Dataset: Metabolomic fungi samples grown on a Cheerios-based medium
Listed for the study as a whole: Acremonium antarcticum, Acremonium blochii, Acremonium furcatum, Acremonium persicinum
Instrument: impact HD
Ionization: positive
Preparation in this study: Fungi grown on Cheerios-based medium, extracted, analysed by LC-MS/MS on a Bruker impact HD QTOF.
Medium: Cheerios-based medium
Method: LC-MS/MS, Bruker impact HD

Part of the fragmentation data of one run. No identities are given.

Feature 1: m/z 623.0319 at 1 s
Peak m/z | I
---: | ---:
289.944 | 0.084
331.952 | 0.124
351.960 | 0.086
393.971 | 0.255
413.977 | 0.179
415.970 | 0.136
455.988 | 0.193
457.985 | 0.073
475.991 | 0.214
477.989 | 0.394
540.006 | 0.924
541.010 | 0.087
558.018 | 0.404
623.033 | 1.000

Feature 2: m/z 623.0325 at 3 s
Peak m/z | I
---: | ---:
331.954 | 0.111
351.959 | 0.048
393.971 | 0.168
413.978 | 0.092
415.974 | 0.124
455.987 | 0.185
457.982 | 0.048
475.992 | 0.157
477.988 | 0.306
478.985 | 0.050
540.006 | 0.798
541.009 | 0.097
558.016 | 0.281
623.031 | 1.000

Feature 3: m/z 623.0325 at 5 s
Peak m/z | I
---: | ---:
289.944 | 0.073
331.954 | 0.099
333.950 | 0.051
393.970 | 0.153
413.975 | 0.161
415.974 | 0.121
455.986 | 0.148
475.994 | 0.175
477.988 | 0.298
540.005 | 0.953
541.009 | 0.102
558.016 | 0.279
559.017 | 0.053
623.032 | 1.000

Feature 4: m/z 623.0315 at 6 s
Peak m/z | I
---: | ---:
289.944 | 0.069
331.952 | 0.073
351.959 | 0.070
393.971 | 0.175
413.975 | 0.127
415.975 | 0.097
455.987 | 0.149
457.979 | 0.064
475.994 | 0.242
477.989 | 0.299
540.006 | 0.849
541.012 | 0.112
558.016 | 0.270
623.031 | 1.000

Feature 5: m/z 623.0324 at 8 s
Peak m/z | I
---: | ---:
331.953 | 0.060
351.959 | 0.066
353.961 | 0.046
393.971 | 0.144
413.976 | 0.103
415.974 | 0.075
455.988 | 0.202
457.982 | 0.061
475.992 | 0.156
477.991 | 0.340
540.006 | 0.811
541.006 | 0.105
558.015 | 0.269
623.033 | 1.000

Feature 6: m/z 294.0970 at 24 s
Peak m/z | I
---: | ---:
68.998 | 0.219
97.065 | 0.142
113.058 | 0.160
123.042 | 0.096
124.039 | 1.000
125.059 | 0.377
129.020 | 0.261
139.039 | 0.223
141.055 | 0.434
153.054 | 0.228
210.072 | 0.142
230.137 | 0.087
237.110 | 0.103
294.095 | 0.933

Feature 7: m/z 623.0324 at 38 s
Peak m/z | I
---: | ---:
289.944 | 0.078
331.953 | 0.091
333.952 | 0.054
351.960 | 0.066
393.972 | 0.201
413.976 | 0.137
415.972 | 0.099
455.989 | 0.154
475.993 | 0.216
477.990 | 0.368
540.006 | 0.939
541.005 | 0.092
558.018 | 0.305
623.032 | 1.000

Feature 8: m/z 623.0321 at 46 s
Peak m/z | I
---: | ---:
289.946 | 0.054
331.952 | 0.069
351.961 | 0.077
353.955 | 0.050
393.971 | 0.163
413.978 | 0.092
415.974 | 0.109
455.987 | 0.168
475.993 | 0.230
477.989 | 0.352
540.005 | 0.874
541.009 | 0.100
558.015 | 0.274
623.033 | 1.000

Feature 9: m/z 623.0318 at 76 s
Peak m/z | I
---: | ---:
289.944 | 0.052
331.956 | 0.082
351.959 | 0.068
373.967 | 0.054
393.970 | 0.191
413.977 | 0.130
415.971 | 0.128
455.988 | 0.146
475.994 | 0.180
477.988 | 0.349
540.005 | 0.903
541.012 | 0.110
558.017 | 0.303
623.030 | 1.000

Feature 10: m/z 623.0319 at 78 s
Peak m/z | I
---: | ---:
289.942 | 0.078
331.951 | 0.084
351.962 | 0.062
393.971 | 0.169
413.978 | 0.103
415.970 | 0.103
455.988 | 0.186
457.981 | 0.052
475.991 | 0.200
477.989 | 0.330
540.006 | 0.887
541.009 | 0.100
558.016 | 0.287
623.032 | 1.000

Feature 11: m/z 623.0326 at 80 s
Peak m/z | I
---: | ---:
289.945 | 0.051
331.955 | 0.075
351.962 | 0.080
393.973 | 0.158
413.976 | 0.117
415.971 | 0.094
455.988 | 0.176
457.984 | 0.051
475.996 | 0.160
477.989 | 0.283
540.007 | 0.862
541.010 | 0.093
558.017 | 0.296
623.032 | 1.000

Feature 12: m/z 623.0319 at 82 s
Peak m/z | I
---: | ---:
289.943 | 0.057
331.956 | 0.121
351.959 | 0.065
393.971 | 0.209
413.976 | 0.145
415.972 | 0.161
455.986 | 0.145
475.992 | 0.198
477.989 | 0.295
478.990 | 0.052
540.006 | 0.812
541.009 | 0.108
558.018 | 0.243
623.032 | 1.000

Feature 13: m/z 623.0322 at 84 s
Peak m/z | I
---: | ---:
289.945 | 0.068
331.955 | 0.088
351.959 | 0.071
393.971 | 0.179
413.976 | 0.116
415.970 | 0.126
455.985 | 0.147
457.986 | 0.065
475.993 | 0.146
477.991 | 0.309
540.006 | 0.769
541.008 | 0.115
558.017 | 0.309
623.032 | 1.000

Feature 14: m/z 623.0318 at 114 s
Peak m/z | I
---: | ---:
331.955 | 0.099
351.958 | 0.051
393.969 | 0.174
413.977 | 0.118
415.973 | 0.090
455.987 | 0.144
457.986 | 0.047
475.991 | 0.160
477.989 | 0.269
478.986 | 0.063
540.005 | 0.799
541.010 | 0.107
558.015 | 0.259
623.032 | 1.000

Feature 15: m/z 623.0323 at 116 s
Peak m/z | I
---: | ---:
289.944 | 0.053
331.952 | 0.108
373.966 | 0.048
393.970 | 0.169
413.978 | 0.153
415.972 | 0.107
455.986 | 0.195
457.979 | 0.050
475.993 | 0.186
477.989 | 0.324
540.006 | 0.907
541.006 | 0.116
558.016 | 0.299
623.032 | 1.000

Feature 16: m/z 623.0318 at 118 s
Peak m/z | I
---: | ---:
289.944 | 0.061
331.953 | 0.088
351.963 | 0.079
393.969 | 0.174
413.977 | 0.124
415.975 | 0.105
455.984 | 0.124
457.982 | 0.047
475.992 | 0.185
477.989 | 0.298
540.007 | 0.842
541.007 | 0.082
558.018 | 0.269
623.033 | 1.000

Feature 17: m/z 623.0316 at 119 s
Peak m/z | I
---: | ---:
289.940 | 0.044
331.952 | 0.104
351.960 | 0.086
393.972 | 0.203
413.977 | 0.113
415.970 | 0.108
455.988 | 0.148
457.986 | 0.058
475.993 | 0.173
477.989 | 0.301
540.006 | 0.728
541.007 | 0.110
558.017 | 0.269
623.033 | 1.000

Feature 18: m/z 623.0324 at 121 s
Peak m/z | I
---: | ---:
331.954 | 0.061
351.962 | 0.050
393.969 | 0.151
413.977 | 0.093
415.970 | 0.102
455.985 | 0.126
457.987 | 0.045
475.994 | 0.202
477.989 | 0.293
478.989 | 0.060
540.006 | 0.770
541.008 | 0.117
558.017 | 0.274
623.032 | 1.000

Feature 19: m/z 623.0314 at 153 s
Peak m/z | I
---: | ---:
289.947 | 0.051
331.953 | 0.081
351.962 | 0.060
393.969 | 0.126
413.977 | 0.101
415.973 | 0.103
455.985 | 0.169
457.982 | 0.062
475.993 | 0.210
477.989 | 0.229
540.007 | 0.862
541.011 | 0.072
558.018 | 0.224
623.032 | 1.000

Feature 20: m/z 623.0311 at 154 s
Peak m/z | I
---: | ---:
289.945 | 0.058
331.954 | 0.066
351.958 | 0.060
393.966 | 0.114
413.976 | 0.092
415.969 | 0.097
455.986 | 0.130
457.986 | 0.046
475.995 | 0.121
477.989 | 0.278
540.005 | 0.841
541.008 | 0.073
558.018 | 0.257
623.032 | 1.000

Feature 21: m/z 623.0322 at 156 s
Peak m/z | I
---: | ---:
289.943 | 0.043
331.954 | 0.060
333.947 | 0.055
393.970 | 0.163
413.979 | 0.112
415.970 | 0.132
455.988 | 0.122
457.982 | 0.040
475.993 | 0.153
477.991 | 0.257
540.006 | 0.723
541.008 | 0.112
558.016 | 0.337
623.033 | 1.000

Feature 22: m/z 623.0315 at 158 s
Peak m/z | I
---: | ---:
289.942 | 0.054
331.953 | 0.105
351.960 | 0.084
393.970 | 0.178
413.977 | 0.102
415.971 | 0.148
455.986 | 0.178
457.982 | 0.047
475.994 | 0.152
477.989 | 0.300
540.005 | 0.829
541.004 | 0.067
558.017 | 0.307
623.032 | 1.000

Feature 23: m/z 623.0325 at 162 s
Peak m/z | I
---: | ---:
289.942 | 0.055
331.954 | 0.059
353.957 | 0.048
393.970 | 0.140
413.081 | 0.079
413.978 | 0.096
415.972 | 0.121
455.987 | 0.142
475.993 | 0.192
477.988 | 0.312
540.006 | 0.743
541.010 | 0.084
558.016 | 0.256
623.031 | 1.000

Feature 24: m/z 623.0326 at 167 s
Peak m/z | I
---: | ---:
289.942 | 0.060
331.953 | 0.043
351.961 | 0.064
393.972 | 0.177
413.977 | 0.128
415.973 | 0.082
455.985 | 0.117
457.978 | 0.056
475.990 | 0.170
477.990 | 0.310
540.006 | 0.793
541.010 | 0.083
558.017 | 0.299
623.031 | 1.000

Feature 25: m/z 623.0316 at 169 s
Peak m/z | I
---: | ---:
331.952 | 0.070
341.155 | 0.049
351.959 | 0.069
393.969 | 0.127
413.979 | 0.101
415.974 | 0.098
455.988 | 0.124
457.981 | 0.049
475.994 | 0.164
477.990 | 0.300
540.005 | 0.818
541.007 | 0.073
558.016 | 0.231
623.032 | 1.000

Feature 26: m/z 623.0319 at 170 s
Peak m/z | I
---: | ---:
289.943 | 0.057
331.953 | 0.104
351.959 | 0.061
393.971 | 0.149
413.978 | 0.090
415.975 | 0.097
455.985 | 0.138
457.984 | 0.052
475.994 | 0.167
477.987 | 0.315
540.006 | 0.794
541.010 | 0.124
558.015 | 0.268
623.031 | 1.000

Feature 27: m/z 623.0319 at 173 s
Peak m/z | I
---: | ---:
331.951 | 0.057
353.956 | 0.049
393.972 | 0.124
413.975 | 0.137
415.972 | 0.111
416.961 | 0.043
455.986 | 0.124
475.991 | 0.148
477.988 | 0.252
540.007 | 0.802
541.005 | 0.073
558.016 | 0.251
559.025 | 0.044
623.032 | 1.000

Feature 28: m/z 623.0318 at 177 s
Peak m/z | I
---: | ---:
289.945 | 0.060
331.955 | 0.098
351.963 | 0.065
393.972 | 0.162
413.973 | 0.104
415.970 | 0.093
455.989 | 0.175
457.984 | 0.057
475.995 | 0.169
477.988 | 0.344
540.006 | 0.756
541.010 | 0.084
558.017 | 0.345
623.032 | 1.000

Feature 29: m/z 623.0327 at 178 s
Peak m/z | I
---: | ---:
331.955 | 0.092
351.960 | 0.064
373.964 | 0.062
393.971 | 0.142
413.974 | 0.082
415.975 | 0.080
455.989 | 0.136
457.985 | 0.051
475.994 | 0.185
477.991 | 0.319
540.005 | 0.777
541.010 | 0.093
558.016 | 0.294
623.033 | 1.000

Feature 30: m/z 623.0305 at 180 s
Peak m/z | I
---: | ---:
331.954 | 0.089
351.958 | 0.058
393.970 | 0.171
413.977 | 0.104
415.970 | 0.079
455.986 | 0.195
457.985 | 0.057
475.993 | 0.140
477.987 | 0.258
478.990 | 0.049
540.006 | 0.867
541.012 | 0.081
558.017 | 0.249
623.032 | 1.000

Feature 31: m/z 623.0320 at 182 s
Peak m/z | I
---: | ---:
289.942 | 0.067
331.955 | 0.072
353.960 | 0.050
393.967 | 0.187
413.974 | 0.087
415.974 | 0.103
455.989 | 0.137
475.992 | 0.161
477.989 | 0.272
540.005 | 0.803
541.010 | 0.112
558.016 | 0.261
559.023 | 0.049
623.032 | 1.000

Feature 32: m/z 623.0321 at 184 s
Peak m/z | I
---: | ---:
269.937 | 0.056
289.943 | 0.057
331.953 | 0.085
351.962 | 0.077
393.971 | 0.161
413.976 | 0.136
415.972 | 0.106
455.988 | 0.116
475.993 | 0.180
477.990 | 0.354
540.005 | 0.838
541.009 | 0.104
558.017 | 0.291
623.032 | 1.000

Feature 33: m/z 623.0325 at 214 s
Peak m/z | I
---: | ---:
150.055 | 0.115
331.956 | 0.082
338.231 | 0.393
351.958 | 0.088
393.970 | 0.156
413.976 | 0.114
415.972 | 0.099
455.989 | 0.130
475.992 | 0.163
477.990 | 0.255
540.007 | 0.791
541.010 | 0.101
558.018 | 0.338
623.032 | 1.000

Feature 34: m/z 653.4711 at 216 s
Peak m/z | I
---: | ---:
123.041 | 0.099
137.056 | 0.112
209.078 | 0.202
217.115 | 0.081
237.107 | 0.082
267.118 | 0.099
295.151 | 0.085
337.162 | 0.089
338.231 | 1.000
339.141 | 0.197
339.229 | 0.163
351.086 | 0.094
353.147 | 0.085
651.338 | 0.103

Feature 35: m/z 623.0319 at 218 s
Peak m/z | I
---: | ---:
289.944 | 0.048
290.929 | 0.046
331.953 | 0.075
351.959 | 0.061
393.971 | 0.141
413.978 | 0.083
415.972 | 0.107
455.990 | 0.150
475.993 | 0.180
477.989 | 0.254
540.006 | 0.719
541.009 | 0.099
558.016 | 0.241
623.032 | 1.000

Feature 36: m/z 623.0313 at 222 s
Peak m/z | I
---: | ---:
289.943 | 0.048
331.956 | 0.084
351.959 | 0.071
393.969 | 0.178
413.973 | 0.077
415.969 | 0.113
455.990 | 0.114
475.990 | 0.141
477.987 | 0.290
478.989 | 0.059
540.006 | 0.839
541.011 | 0.082
558.018 | 0.222
623.031 | 1.000

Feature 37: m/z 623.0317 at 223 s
Peak m/z | I
---: | ---:
123.041 | 0.047
289.942 | 0.064
331.953 | 0.080
351.961 | 0.071
393.973 | 0.130
413.975 | 0.122
415.974 | 0.096
455.986 | 0.100
475.995 | 0.164
477.988 | 0.272
540.005 | 0.797
541.006 | 0.114
558.015 | 0.316
623.031 | 1.000

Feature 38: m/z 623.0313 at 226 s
Peak m/z | I
---: | ---:
305.172 | 0.119
319.118 | 0.074
331.953 | 0.090
351.959 | 0.085
393.971 | 0.144
413.974 | 0.126
415.972 | 0.102
455.988 | 0.182
475.995 | 0.139
477.986 | 0.251
540.005 | 0.804
541.006 | 0.083
558.018 | 0.298
623.033 | 1.000

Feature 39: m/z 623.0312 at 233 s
Peak m/z | I
---: | ---:
294.203 | 0.065
331.953 | 0.118
334.198 | 0.184
351.962 | 0.066
393.972 | 0.118
413.977 | 0.104
415.976 | 0.097
455.986 | 0.119
475.991 | 0.181
477.989 | 0.265
540.006 | 0.755
541.011 | 0.064
558.014 | 0.194
623.031 | 1.000

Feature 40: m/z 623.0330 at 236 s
Peak m/z | I
---: | ---:
289.947 | 0.065
304.049 | 0.098
320.043 | 0.088
331.952 | 0.063
393.972 | 0.173
413.981 | 0.101
415.974 | 0.113
455.984 | 0.120
475.990 | 0.121
477.990 | 0.287
540.005 | 0.789
541.006 | 0.082
558.015 | 0.337
623.032 | 1.000

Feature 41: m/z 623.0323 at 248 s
Peak m/z | I
---: | ---:
323.144 | 0.041
393.971 | 0.057
413.976 | 0.037
455.991 | 0.048
475.988 | 0.064
477.986 | 0.112
540.005 | 0.338
541.005 | 0.042
558.015 | 0.127
623.033 | 1.000

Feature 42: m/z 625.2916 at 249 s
Peak m/z | I
---: | ---:
393.969 | 0.020
413.980 | 0.017
417.106 | 0.018
418.115 | 0.029
455.989 | 0.018
475.995 | 0.021
477.990 | 0.034
540.007 | 0.088
541.011 | 0.023
558.016 | 0.029
622.029 | 0.720
623.032 | 0.213
625.292 | 1.000

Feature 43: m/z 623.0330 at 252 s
Peak m/z | I
---: | ---:
289.944 | 0.073
331.957 | 0.057
353.956 | 0.049
393.972 | 0.140
413.975 | 0.135
415.976 | 0.078
455.986 | 0.155
457.983 | 0.052
475.991 | 0.183
477.989 | 0.328
540.005 | 0.878
541.011 | 0.084
558.016 | 0.282
623.034 | 1.000

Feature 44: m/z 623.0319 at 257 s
Peak m/z | I
---: | ---:
290.927 | 0.065
331.955 | 0.054
353.961 | 0.047
393.974 | 0.155
413.975 | 0.098
415.971 | 0.057
455.987 | 0.138
457.986 | 0.055
475.993 | 0.166
477.988 | 0.304
540.005 | 0.725
541.005 | 0.100
558.016 | 0.272
623.032 | 1.000

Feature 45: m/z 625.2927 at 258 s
Peak m/z | I
---: | ---:
331.956 | 0.022
393.969 | 0.034
413.975 | 0.021
417.107 | 0.073
455.992 | 0.023
475.994 | 0.024
477.988 | 0.059
540.007 | 0.151
541.008 | 0.028
558.014 | 0.039
607.278 | 0.043
622.029 | 1.000
623.032 | 0.273
625.290 | 0.224

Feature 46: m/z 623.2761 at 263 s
Peak m/z | I
---: | ---:
331.956 | 0.117
351.960 | 0.102
393.972 | 0.150
413.974 | 0.110
415.094 | 0.199
415.976 | 0.087
455.987 | 0.162
475.993 | 0.238
477.989 | 0.325
540.005 | 1.000
541.006 | 0.125
558.018 | 0.349
605.265 | 0.115
623.278 | 0.178

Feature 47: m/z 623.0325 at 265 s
Peak m/z | I
---: | ---:
123.039 | 0.062
331.953 | 0.086
393.975 | 0.152
395.968 | 0.072
398.241 | 0.218
413.976 | 0.099
415.979 | 0.096
455.988 | 0.164
475.997 | 0.150
477.991 | 0.348
540.007 | 0.920
541.009 | 0.138
558.016 | 0.259
623.032 | 1.000

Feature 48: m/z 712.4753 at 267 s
Peak m/z | I
---: | ---:
140.070 | 0.342
211.143 | 0.337
239.139 | 0.854
310.213 | 0.191
338.208 | 1.000
339.210 | 0.209
434.350 | 0.463
435.354 | 0.155
466.268 | 0.125
551.318 | 0.250
604.456 | 0.179
636.372 | 0.214
689.506 | 0.358
690.512 | 0.145

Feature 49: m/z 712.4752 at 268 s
Peak m/z | I
---: | ---:
140.069 | 0.289
211.144 | 0.341
239.138 | 0.841
310.213 | 0.186
338.207 | 1.000
339.210 | 0.237
434.349 | 0.463
435.354 | 0.120
519.400 | 0.124
551.319 | 0.236
604.454 | 0.213
636.373 | 0.215
689.508 | 0.373
690.511 | 0.139

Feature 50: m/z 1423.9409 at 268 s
Peak m/z | I
---: | ---:
195.094 | 0.009
318.303 | 0.007
664.347 | 0.007
1423.940 | 1.000

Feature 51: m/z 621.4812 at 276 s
Peak m/z | I
---: | ---:
322.236 | 1.000
323.239 | 0.193
324.241 | 0.024
540.007 | 0.032

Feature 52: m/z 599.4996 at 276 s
Peak m/z | I
---: | ---:
104.106 | 0.132
123.042 | 0.078
123.079 | 0.059
181.083 | 0.105
183.064 | 0.072
213.160 | 0.070
237.108 | 0.089
282.243 | 1.000
283.248 | 0.212
297.129 | 0.079
300.253 | 0.898
301.256 | 0.230
322.236 | 0.218
390.237 | 0.060

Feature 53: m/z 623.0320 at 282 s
Peak m/z | I
---: | ---:
123.040 | 0.063
274.931 | 0.052
331.955 | 0.089
351.957 | 0.063
393.967 | 0.134
413.979 | 0.102
415.973 | 0.125
455.988 | 0.150
475.994 | 0.181
477.990 | 0.328
540.006 | 0.736
541.008 | 0.079
558.018 | 0.252
623.033 | 1.000

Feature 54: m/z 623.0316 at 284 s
Peak m/z | I
---: | ---:
123.041 | 0.055
123.080 | 0.066
289.943 | 0.050
331.956 | 0.073
393.970 | 0.123
413.978 | 0.086
415.970 | 0.067
455.985 | 0.149
475.994 | 0.106
477.989 | 0.302
540.006 | 0.721
541.006 | 0.062
558.017 | 0.255
623.032 | 1.000

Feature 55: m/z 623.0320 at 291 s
Peak m/z | I
---: | ---:
295.152 | 0.062
331.952 | 0.080
351.958 | 0.092
393.971 | 0.161
413.970 | 0.093
415.970 | 0.096
455.985 | 0.116
475.991 | 0.183
477.989 | 0.362
478.992 | 0.060
540.005 | 0.811
541.007 | 0.103
558.017 | 0.280
623.033 | 1.000

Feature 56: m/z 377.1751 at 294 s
Peak m/z | I
---: | ---:
91.054 | 0.026
113.059 | 0.183
145.064 | 0.049
155.068 | 0.023
167.070 | 0.023
171.043 | 0.160
179.072 | 0.036
187.076 | 0.026
257.117 | 1.000
258.121 | 0.188

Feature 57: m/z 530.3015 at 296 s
Peak m/z | I
---: | ---:
105.033 | 0.059
131.086 | 0.044
137.058 | 0.048
233.081 | 0.045
238.124 | 0.387
239.126 | 0.065
255.209 | 0.067
260.104 | 0.152
283.206 | 0.083
292.095 | 1.000
293.098 | 0.208
300.194 | 0.070
528.273 | 0.284
530.296 | 0.069

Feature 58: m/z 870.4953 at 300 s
Peak m/z | I
---: | ---:
130.085 | 0.165
199.108 | 0.370
312.192 | 0.091
318.181 | 0.211
346.177 | 0.891
347.179 | 0.187
360.190 | 0.228
397.244 | 0.151
445.244 | 1.000
446.248 | 0.285
468.283 | 0.104
539.320 | 0.230
624.371 | 0.810
625.374 | 0.242

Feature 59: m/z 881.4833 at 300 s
Peak m/z | I
---: | ---:
130.086 | 0.266
183.112 | 0.186
199.107 | 0.431
318.181 | 0.188
346.175 | 1.000
347.179 | 0.420
360.192 | 0.254
445.245 | 0.868
446.247 | 0.651
447.250 | 0.169
539.317 | 0.172
638.388 | 0.507
639.392 | 0.441
640.396 | 0.162

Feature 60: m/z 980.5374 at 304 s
Peak m/z | I
---: | ---:
334.178 | 1.000
346.176 | 0.317
360.194 | 0.422
362.171 | 0.443
397.245 | 0.250
445.250 | 0.317
446.247 | 0.178
457.244 | 0.158
461.240 | 0.755
462.241 | 0.263
516.282 | 0.244
542.298 | 0.376
543.296 | 0.181
624.373 | 0.353

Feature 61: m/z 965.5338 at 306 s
Peak m/z | I
---: | ---:
199.107 | 0.144
245.128 | 0.138
320.160 | 1.000
321.165 | 0.158
346.176 | 0.536
360.192 | 0.394
397.245 | 0.158
445.245 | 0.760
446.247 | 0.232
502.266 | 0.227
542.298 | 0.399
543.300 | 0.188
624.375 | 0.348
841.484 | 0.187

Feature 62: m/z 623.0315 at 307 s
Peak m/z | I
---: | ---:
123.041 | 0.079
223.094 | 0.063
331.955 | 0.102
393.970 | 0.104
413.976 | 0.119
415.973 | 0.115
455.988 | 0.157
475.993 | 0.168
477.988 | 0.292
478.985 | 0.060
540.006 | 0.870
541.012 | 0.092
558.018 | 0.236
623.033 | 1.000

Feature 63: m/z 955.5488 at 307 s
Peak m/z | I
---: | ---:
199.107 | 0.160
300.192 | 0.846
346.176 | 0.596
360.192 | 0.567
397.245 | 0.188
445.245 | 1.000
446.247 | 0.247
482.297 | 0.240
539.319 | 0.160
542.297 | 0.543
624.371 | 0.345
756.428 | 0.141
841.482 | 0.312
842.489 | 0.170

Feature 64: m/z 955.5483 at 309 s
Peak m/z | I
---: | ---:
199.107 | 0.186
300.192 | 0.841
346.176 | 0.862
347.179 | 0.184
360.192 | 0.438
397.245 | 0.256
445.245 | 1.000
446.248 | 0.273
482.297 | 0.271
528.284 | 0.228
542.298 | 0.291
624.371 | 0.254
638.388 | 0.191
841.478 | 0.269

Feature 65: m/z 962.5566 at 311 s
Peak m/z | I
---: | ---:
199.108 | 0.191
300.192 | 0.683
334.176 | 0.294
346.176 | 0.828
347.180 | 0.164
360.192 | 0.385
397.245 | 0.217
445.245 | 1.000
446.247 | 0.261
482.297 | 0.196
528.282 | 0.196
542.297 | 0.315
638.387 | 0.311
841.482 | 0.297

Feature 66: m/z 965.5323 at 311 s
Peak m/z | I
---: | ---:
199.108 | 0.216
300.192 | 0.618
334.177 | 0.412
346.176 | 0.873
347.179 | 0.209
360.192 | 0.374
397.245 | 0.208
445.244 | 1.000
446.247 | 0.290
528.281 | 0.259
539.318 | 0.174
542.297 | 0.299
638.388 | 0.288
841.483 | 0.262

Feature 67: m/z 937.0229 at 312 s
Peak m/z | I
---: | ---:
199.108 | 0.144
263.139 | 1.000
264.142 | 0.136
318.182 | 0.090
346.176 | 0.460
347.178 | 0.098
360.192 | 0.207
445.245 | 0.732
446.248 | 0.187
539.320 | 0.119
542.298 | 0.141
624.371 | 0.344
625.376 | 0.097
841.482 | 0.125

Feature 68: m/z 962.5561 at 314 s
Peak m/z | I
---: | ---:
199.106 | 0.221
300.191 | 0.941
346.176 | 0.754
360.191 | 0.541
397.245 | 0.207
445.245 | 1.000
446.248 | 0.258
482.295 | 0.271
539.318 | 0.181
542.299 | 0.433
543.302 | 0.178
638.388 | 0.527
841.483 | 0.305
842.485 | 0.173

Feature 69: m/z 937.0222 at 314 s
Peak m/z | I
---: | ---:
261.122 | 0.118
263.138 | 0.640
277.157 | 0.114
346.178 | 0.475
347.181 | 0.105
360.192 | 0.118
397.243 | 0.192
445.243 | 0.613
446.244 | 0.128
490.296 | 1.000
491.297 | 0.244
506.293 | 0.145
638.386 | 0.194
841.487 | 0.126

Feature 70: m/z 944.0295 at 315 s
Peak m/z | I
---: | ---:
199.108 | 0.127
263.139 | 1.000
264.142 | 0.159
318.180 | 0.095
346.177 | 0.421
360.193 | 0.174
397.246 | 0.120
445.245 | 0.667
446.247 | 0.168
539.319 | 0.117
542.296 | 0.119
638.386 | 0.334
639.389 | 0.127
841.482 | 0.126

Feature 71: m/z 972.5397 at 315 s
Peak m/z | I
---: | ---:
199.108 | 0.149
334.176 | 1.000
335.179 | 0.207
346.176 | 0.553
360.192 | 0.492
397.244 | 0.174
445.245 | 0.938
446.248 | 0.241
516.282 | 0.332
542.298 | 0.503
543.302 | 0.163
624.372 | 0.349
756.428 | 0.154
841.483 | 0.262

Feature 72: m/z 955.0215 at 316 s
Peak m/z | I
---: | ---:
199.109 | 0.191
263.139 | 0.385
277.155 | 0.182
318.185 | 0.155
320.161 | 0.204
346.175 | 0.575
397.242 | 0.176
445.247 | 1.000
446.245 | 0.239
490.294 | 0.477
542.297 | 0.161
638.385 | 0.141
826.410 | 0.430
827.412 | 0.184

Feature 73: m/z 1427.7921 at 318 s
Peak m/z | I
---: | ---:
346.176 | 0.211
397.244 | 0.270
445.245 | 1.000
446.249 | 0.377
624.370 | 0.191
756.432 | 0.288
757.432 | 0.129
841.483 | 0.432
842.485 | 0.199
912.519 | 0.208
983.556 | 0.214
984.555 | 0.133
1068.614 | 0.387
1069.615 | 0.227

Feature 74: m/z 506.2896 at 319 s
Peak m/z | I
---: | ---:
107.049 | 0.073
133.064 | 0.046
133.102 | 0.035
145.101 | 0.043
159.117 | 0.057
161.060 | 0.047
161.131 | 0.034
171.045 | 0.033
185.132 | 0.047
189.054 | 0.087
255.211 | 0.162
283.205 | 1.000
284.209 | 0.239
506.290 | 0.041

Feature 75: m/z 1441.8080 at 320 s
Peak m/z | I
---: | ---:
346.176 | 0.293
397.244 | 0.246
445.245 | 1.000
446.248 | 0.241
638.386 | 0.177
756.430 | 0.205
757.434 | 0.104
841.481 | 0.351
842.483 | 0.192
912.521 | 0.200
913.522 | 0.101
983.555 | 0.196
1082.626 | 0.404
1083.629 | 0.269

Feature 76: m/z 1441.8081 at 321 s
Peak m/z | I
---: | ---:
346.176 | 0.314
397.244 | 0.218
445.246 | 1.000
446.248 | 0.154
468.283 | 0.115
638.381 | 0.128
756.424 | 0.181
841.484 | 0.454
842.482 | 0.289
912.516 | 0.134
983.557 | 0.134
1082.623 | 0.432
1083.625 | 0.175
1084.630 | 0.105

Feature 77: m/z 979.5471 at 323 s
Peak m/z | I
---: | ---:
199.109 | 0.147
334.178 | 1.000
335.180 | 0.124
346.176 | 0.480
360.192 | 0.582
361.193 | 0.132
397.243 | 0.210
445.246 | 0.898
446.248 | 0.227
459.260 | 0.158
516.282 | 0.194
542.298 | 0.304
638.385 | 0.175
841.482 | 0.156

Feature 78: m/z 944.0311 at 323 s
Peak m/z | I
---: | ---:
199.108 | 0.110
277.155 | 1.000
278.158 | 0.149
346.176 | 0.384
360.192 | 0.244
397.245 | 0.102
445.245 | 0.580
446.248 | 0.168
459.261 | 0.083
539.318 | 0.082
542.298 | 0.190
624.372 | 0.306
625.375 | 0.092
841.483 | 0.129

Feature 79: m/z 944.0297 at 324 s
Peak m/z | I
---: | ---:
199.108 | 0.149
277.155 | 1.000
278.158 | 0.165
346.176 | 0.418
347.180 | 0.091
360.192 | 0.218
397.245 | 0.116
445.245 | 0.588
446.247 | 0.146
539.318 | 0.108
542.298 | 0.170
624.372 | 0.314
625.377 | 0.107
841.482 | 0.132

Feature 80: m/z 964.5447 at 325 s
Peak m/z | I
---: | ---:
199.108 | 0.187
334.176 | 0.712
335.180 | 0.192
344.198 | 0.451
346.177 | 0.890
347.181 | 0.216
431.230 | 0.215
445.245 | 1.000
446.247 | 0.227
504.313 | 0.454
505.317 | 0.176
516.283 | 0.176
526.303 | 0.406
841.479 | 0.172

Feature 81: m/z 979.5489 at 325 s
Peak m/z | I
---: | ---:
318.181 | 0.171
334.176 | 1.000
335.180 | 0.236
346.176 | 0.577
360.189 | 0.284
397.245 | 0.172
445.244 | 0.752
446.245 | 0.199
504.311 | 0.810
505.319 | 0.259
516.287 | 0.203
542.298 | 0.246
756.433 | 0.156
841.489 | 0.205

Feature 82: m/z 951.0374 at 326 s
Peak m/z | I
---: | ---:
199.107 | 0.115
277.155 | 1.000
278.158 | 0.163
346.177 | 0.391
360.192 | 0.192
397.245 | 0.099
445.245 | 0.595
446.248 | 0.160
459.261 | 0.092
539.319 | 0.110
542.299 | 0.148
638.388 | 0.323
639.390 | 0.117
841.482 | 0.124

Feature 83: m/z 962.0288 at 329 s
Peak m/z | I
---: | ---:
255.210 | 0.085
283.206 | 0.552
284.208 | 0.110
334.176 | 0.164
346.176 | 0.175
360.191 | 0.090
444.291 | 0.064
445.244 | 0.222
446.249 | 0.061
472.285 | 1.000
473.288 | 0.297
474.291 | 0.078
542.297 | 0.100
608.375 | 0.092

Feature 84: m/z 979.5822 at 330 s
Peak m/z | I
---: | ---:
199.107 | 0.201
255.210 | 0.181
257.227 | 0.097
283.207 | 1.000
284.207 | 0.212
334.178 | 0.202
346.176 | 0.255
360.190 | 0.156
445.247 | 0.319
472.283 | 0.629
473.284 | 0.350
490.297 | 0.725
491.299 | 0.281
897.450 | 0.092

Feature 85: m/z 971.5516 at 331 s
Peak m/z | I
---: | ---:
199.107 | 0.218
334.176 | 0.951
335.179 | 0.190
346.176 | 0.631
360.192 | 0.454
381.249 | 0.218
445.244 | 1.000
446.248 | 0.222
516.283 | 0.249
523.324 | 0.171
542.299 | 0.341
622.392 | 0.520
623.394 | 0.200
825.485 | 0.155

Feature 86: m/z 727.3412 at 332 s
Peak m/z | I
---: | ---:
145.101 | 0.036
161.132 | 0.046
203.179 | 0.023
209.079 | 0.026
255.210 | 0.280
256.214 | 0.071
283.205 | 0.315
284.209 | 0.055
498.300 | 0.025
526.296 | 1.000
527.298 | 0.328
528.303 | 0.077
645.335 | 0.084
646.334 | 0.030

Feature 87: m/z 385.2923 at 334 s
Peak m/z | I
---: | ---:
97.065 | 0.057
107.087 | 0.048
109.069 | 0.067
113.059 | 0.041
123.040 | 0.074
123.079 | 0.076
155.074 | 0.057
167.070 | 1.000
168.073 | 0.161
195.099 | 0.042
255.121 | 0.044
265.180 | 0.239
266.183 | 0.052
385.294 | 0.613

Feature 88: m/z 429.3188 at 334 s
Peak m/z | I
---: | ---:
93.068 | 0.079
95.087 | 0.116
97.065 | 0.089
109.099 | 0.067
123.041 | 0.095
123.080 | 0.272
137.095 | 0.071
147.116 | 0.076
149.090 | 0.060
151.112 | 0.060
172.040 | 0.201
177.087 | 0.080
190.051 | 0.154
429.321 | 1.000

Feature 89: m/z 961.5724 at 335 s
Peak m/z | I
---: | ---:
107.049 | 0.039
191.070 | 0.101
216.066 | 0.027
241.196 | 0.036
255.211 | 0.385
256.214 | 0.086
257.224 | 0.036
283.206 | 0.859
284.209 | 0.190
472.285 | 1.000
473.286 | 0.368
474.288 | 0.069
490.296 | 0.225
491.299 | 0.076

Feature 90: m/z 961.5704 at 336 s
Peak m/z | I
---: | ---:
159.116 | 0.026
161.132 | 0.036
241.195 | 0.028
255.211 | 0.450
256.214 | 0.100
257.224 | 0.029
283.206 | 0.484
284.209 | 0.107
361.254 | 0.026
382.238 | 0.058
472.285 | 1.000
473.288 | 0.378
474.290 | 0.062
488.280 | 0.032

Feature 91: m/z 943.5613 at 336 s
Peak m/z | I
---: | ---:
199.107 | 0.438
277.154 | 1.000
283.206 | 0.422
344.196 | 0.598
346.176 | 0.744
382.239 | 0.291
445.245 | 0.840
446.244 | 0.247
453.236 | 0.944
454.237 | 0.291
472.283 | 0.362
526.304 | 0.343
539.316 | 0.276
638.386 | 0.246
